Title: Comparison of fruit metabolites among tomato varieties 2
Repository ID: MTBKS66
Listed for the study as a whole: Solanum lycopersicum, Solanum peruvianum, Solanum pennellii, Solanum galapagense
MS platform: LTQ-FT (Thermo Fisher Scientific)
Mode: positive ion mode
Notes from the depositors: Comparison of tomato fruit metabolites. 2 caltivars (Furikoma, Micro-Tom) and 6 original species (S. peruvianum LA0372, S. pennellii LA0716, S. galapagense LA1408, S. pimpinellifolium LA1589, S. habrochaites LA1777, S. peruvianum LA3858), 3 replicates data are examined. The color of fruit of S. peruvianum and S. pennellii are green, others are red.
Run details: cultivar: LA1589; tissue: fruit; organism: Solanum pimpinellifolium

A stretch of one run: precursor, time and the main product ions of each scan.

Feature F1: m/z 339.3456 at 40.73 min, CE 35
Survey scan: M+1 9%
#m/z | Intensität
128.091 | 3
135.115 | 4
149.148 | 4
150.143 | 4
177.201 | 4
178.186 | 3
192.171 | 4
199.225 | 3
240.127 | 3
241.289 | 5
255.264 | 5
283.305 | 4
304.350 | 89
322.304 | 100

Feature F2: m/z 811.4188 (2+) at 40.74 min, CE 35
#m/z | Intensität
666.221 | 14
666.824 | 5
680.219 | 49
681.021 | 17
723.027 | 14
728.093 | 5
736.809 | 100
737.474 | 37
788.540 | 22
793.699 | 8
794.595 | 4
1065.407 | 5
1066.475 | 8
1164.487 | 8
1165.467 | 22
1166.473 | 6
1221.481 | 4
1222.550 | 9

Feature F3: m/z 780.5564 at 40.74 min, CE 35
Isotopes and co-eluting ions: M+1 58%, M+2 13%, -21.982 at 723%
#m/z | Intensität
457.048 | 24
478.389 | 19
492.176 | 27
500.127 | 58
502.430 | 49
503.415 | 12
520.485 | 30
521.175 | 12
572.751 | 12
579.441 | 13
597.446 | 44
617.481 | 20
618.601 | 62
676.467 | 16
697.549 | 36
703.580 | 15
721.440 | 100
760.908 | 30

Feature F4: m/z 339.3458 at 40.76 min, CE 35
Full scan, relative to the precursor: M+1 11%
#m/z | Intensität
135.116 | 4
150.170 | 4
220.254 | 3
283.185 | 7
304.286 | 77
322.264 | 100

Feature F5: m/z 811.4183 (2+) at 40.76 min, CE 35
#m/z | Intensität
666.291 | 15
680.392 | 52
681.542 | 4
722.986 | 11
728.554 | 3
736.451 | 18
737.095 | 100
788.315 | 9
788.968 | 8
793.576 | 11
801.979 | 4
995.431 | 5
1065.582 | 4
1066.542 | 9
1164.702 | 7
1165.589 | 15
1166.529 | 5
1222.514 | 7

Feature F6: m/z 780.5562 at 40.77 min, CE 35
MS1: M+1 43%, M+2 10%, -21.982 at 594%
#m/z | Intensität
344.300 | 12
500.335 | 33
502.367 | 32
520.310 | 34
548.355 | 29
573.523 | 12
595.291 | 18
597.472 | 41
617.485 | 27
618.442 | 42
676.311 | 45
685.192 | 12
697.201 | 11
706.289 | 11
721.447 | 100
744.706 | 15
762.499 | 18
763.575 | 19

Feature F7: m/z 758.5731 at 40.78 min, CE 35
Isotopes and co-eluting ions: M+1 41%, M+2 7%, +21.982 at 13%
#m/z | Intensität
478.332 | 100
496.500 | 50
502.351 | 78
520.678 | 13
575.268 | 12
603.234 | 8
615.539 | 15
629.163 | 34
630.764 | 13
699.117 | 6
722.387 | 16

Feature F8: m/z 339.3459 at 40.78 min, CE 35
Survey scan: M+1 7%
#m/z | Intensität
149.102 | 3
150.106 | 4
227.284 | 4
269.334 | 5
283.334 | 4
304.291 | 64
322.246 | 100

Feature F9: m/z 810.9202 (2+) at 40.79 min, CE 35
#m/z | Intensität
666.145 | 18
680.067 | 51
680.986 | 4
722.660 | 15
727.761 | 6
736.571 | 100
737.464 | 9
787.863 | 10
788.552 | 11
793.124 | 8
793.979 | 5
994.345 | 6
1065.531 | 7
1066.519 | 5
1164.463 | 17
1165.512 | 11
1221.446 | 8
1222.544 | 5

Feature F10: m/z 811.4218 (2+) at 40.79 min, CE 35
#m/z | Intensität
666.238 | 12
666.955 | 5
680.216 | 51
680.997 | 18
722.799 | 13
723.575 | 4
736.782 | 100
737.576 | 34
788.558 | 25
793.608 | 10
802.084 | 4
1065.499 | 3
1066.472 | 6
1164.604 | 8
1165.587 | 17
1166.558 | 6
1221.565 | 4
1222.556 | 8

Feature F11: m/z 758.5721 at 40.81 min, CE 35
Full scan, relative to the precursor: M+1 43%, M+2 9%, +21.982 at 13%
#m/z | Intensität
281.045 | 16
341.085 | 6
478.284 | 100
496.265 | 67
499.052 | 7
502.325 | 51
561.476 | 7
607.455 | 5
617.296 | 8
714.322 | 8
739.808 | 11

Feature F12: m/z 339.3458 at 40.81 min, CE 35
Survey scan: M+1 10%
#m/z | Intensität
123.136 | 3
135.139 | 3
149.115 | 3
178.204 | 3
227.195 | 4
283.351 | 5
304.291 | 82
322.291 | 100

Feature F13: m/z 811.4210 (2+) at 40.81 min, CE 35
#m/z | Intensität
666.175 | 15
680.283 | 49
680.956 | 17
723.087 | 13
727.712 | 4
736.781 | 100
737.417 | 27
738.049 | 6
788.530 | 22
793.560 | 9
802.150 | 4
995.499 | 4
1065.524 | 4
1066.421 | 6
1164.638 | 9
1165.583 | 16
1166.560 | 5
1222.499 | 7

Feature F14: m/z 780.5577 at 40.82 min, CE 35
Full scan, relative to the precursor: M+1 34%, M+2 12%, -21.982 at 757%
#m/z | Intensität
396.289 | 10
485.192 | 13
500.412 | 35
502.417 | 33
518.092 | 17
520.485 | 20
548.491 | 38
597.347 | 38
617.279 | 9
618.480 | 15
620.401 | 9
676.373 | 24
677.324 | 8
697.241 | 42
698.466 | 14
708.497 | 11
721.359 | 100
744.337 | 12

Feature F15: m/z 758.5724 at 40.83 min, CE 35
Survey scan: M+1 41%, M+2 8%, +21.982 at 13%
#m/z | Intensität
401.194 | 11
443.315 | 8
478.372 | 99
496.361 | 62
502.371 | 100
520.337 | 7
573.358 | 5
574.882 | 10
612.460 | 3
616.749 | 4
714.874 | 8

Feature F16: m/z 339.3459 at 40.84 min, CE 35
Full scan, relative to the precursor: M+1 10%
#m/z | Intensität
149.125 | 4
164.147 | 4
240.294 | 3
255.299 | 6
304.317 | 82
322.320 | 100

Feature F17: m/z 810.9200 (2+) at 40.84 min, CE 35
#m/z | Intensität
666.048 | 14
679.776 | 27
680.473 | 24
722.298 | 6
722.980 | 8
727.719 | 5
736.552 | 100
737.436 | 7
788.070 | 18
793.485 | 7
1065.550 | 6
1066.524 | 4
1164.521 | 15
1165.568 | 9
1221.571 | 8
1222.546 | 4

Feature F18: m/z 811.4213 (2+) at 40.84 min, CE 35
#m/z | Intensität
666.209 | 16
666.971 | 6
680.217 | 58
680.972 | 18
722.834 | 12
723.524 | 7
728.461 | 6
736.799 | 100
737.562 | 24
788.540 | 23
793.353 | 7
793.980 | 8
802.197 | 5
1066.406 | 8
1164.604 | 10
1165.594 | 18
1166.528 | 9
1222.564 | 9

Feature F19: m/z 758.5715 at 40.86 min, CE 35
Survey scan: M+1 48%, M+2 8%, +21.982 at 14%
#m/z | Intensität
258.147 | 6
478.465 | 72
496.454 | 100
502.295 | 100
520.381 | 28
561.263 | 7
575.453 | 17
616.317 | 25
647.545 | 21

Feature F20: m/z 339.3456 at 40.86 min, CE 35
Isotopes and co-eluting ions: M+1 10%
#m/z | Intensität
150.186 | 4
184.165 | 4
241.254 | 4
269.294 | 5
304.348 | 70
322.270 | 100

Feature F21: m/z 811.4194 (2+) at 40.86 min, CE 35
#m/z | Intensität
666.602 | 11
680.221 | 43
680.959 | 16
722.949 | 16
728.047 | 6
736.748 | 100
737.418 | 30
788.478 | 24
793.744 | 10
802.135 | 5
994.495 | 3
995.548 | 4
1066.428 | 8
1164.439 | 8
1165.496 | 18
1166.541 | 5
1222.555 | 11
1223.653 | 4

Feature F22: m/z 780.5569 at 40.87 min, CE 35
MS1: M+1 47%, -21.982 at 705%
#m/z | Intensität
379.360 | 6
441.197 | 10
465.124 | 6
500.411 | 8
502.469 | 13
518.565 | 6
566.513 | 9
597.630 | 13
603.703 | 6
618.361 | 22
640.692 | 12
676.330 | 21
682.271 | 7
697.207 | 8
697.939 | 6
721.233 | 100
748.724 | 7
762.370 | 26

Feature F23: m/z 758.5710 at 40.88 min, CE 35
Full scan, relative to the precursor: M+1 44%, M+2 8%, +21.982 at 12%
#m/z | Intensität
274.068 | 7
280.892 | 3
478.534 | 23
495.996 | 19
502.332 | 100
575.186 | 7
617.443 | 4
629.666 | 9
704.349 | 5
740.641 | 5

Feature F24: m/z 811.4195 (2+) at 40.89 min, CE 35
#m/z | Intensität
666.267 | 9
666.997 | 4
680.216 | 38
680.937 | 18
722.869 | 10
723.479 | 3
728.094 | 5
736.915 | 100
737.905 | 6
788.495 | 19
793.078 | 4
794.042 | 7
1065.429 | 3
1066.517 | 6
1164.566 | 8
1165.550 | 16
1166.507 | 6
1222.516 | 7

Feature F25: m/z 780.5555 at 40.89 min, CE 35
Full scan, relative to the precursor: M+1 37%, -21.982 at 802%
#m/z | Intensität
365.846 | 13
443.320 | 18
500.329 | 26
502.241 | 40
520.245 | 20
597.122 | 12
597.767 | 15
604.456 | 9
614.741 | 8
617.516 | 21
618.633 | 16
653.697 | 10
676.260 | 25
697.494 | 14
707.277 | 9
721.355 | 100
726.643 | 10
762.027 | 29

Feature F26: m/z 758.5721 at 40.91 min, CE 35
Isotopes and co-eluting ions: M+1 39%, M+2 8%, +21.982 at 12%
#m/z | Intensität
367.177 | 13
447.767 | 10
478.280 | 58
490.524 | 33
496.388 | 77
502.320 | 100
520.100 | 14
520.847 | 14
527.505 | 13
575.560 | 15
695.382 | 7
722.412 | 45

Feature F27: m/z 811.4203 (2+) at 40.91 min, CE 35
#m/z | Intensität
439.244 | 4
666.350 | 15
680.244 | 49
680.987 | 15
722.850 | 16
723.583 | 5
727.999 | 3
736.768 | 100
737.494 | 31
788.495 | 23
793.750 | 9
1065.547 | 6
1066.593 | 6
1164.653 | 9
1165.522 | 15
1166.507 | 6
1221.643 | 5
1222.634 | 8

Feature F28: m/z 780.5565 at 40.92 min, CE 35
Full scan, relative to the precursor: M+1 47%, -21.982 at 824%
#m/z | Intensität
443.275 | 10
500.352 | 23
502.294 | 39
518.369 | 8
520.163 | 15
597.467 | 26
617.356 | 31
618.095 | 33
618.787 | 32
626.155 | 15
676.449 | 13
680.244 | 11
721.247 | 100
726.778 | 14
744.266 | 12
758.310 | 9
761.551 | 14
762.313 | 16

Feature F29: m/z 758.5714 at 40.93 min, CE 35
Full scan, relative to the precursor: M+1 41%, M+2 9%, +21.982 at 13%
#m/z | Intensität
381.954 | 5
419.454 | 4
455.516 | 7
473.395 | 13
478.459 | 61
479.487 | 21
496.513 | 58
502.277 | 100
520.241 | 4
561.810 | 14
575.485 | 30
596.127 | 13
735.114 | 10

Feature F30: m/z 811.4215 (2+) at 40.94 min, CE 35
#m/z | Intensität
666.198 | 10
666.950 | 5
680.255 | 46
680.958 | 14
723.019 | 12
736.936 | 100
737.866 | 6
788.336 | 15
788.941 | 7
793.528 | 9
794.474 | 4
995.408 | 4
1065.431 | 4
1066.438 | 6
1164.496 | 5
1165.463 | 16
1166.467 | 6
1222.503 | 6
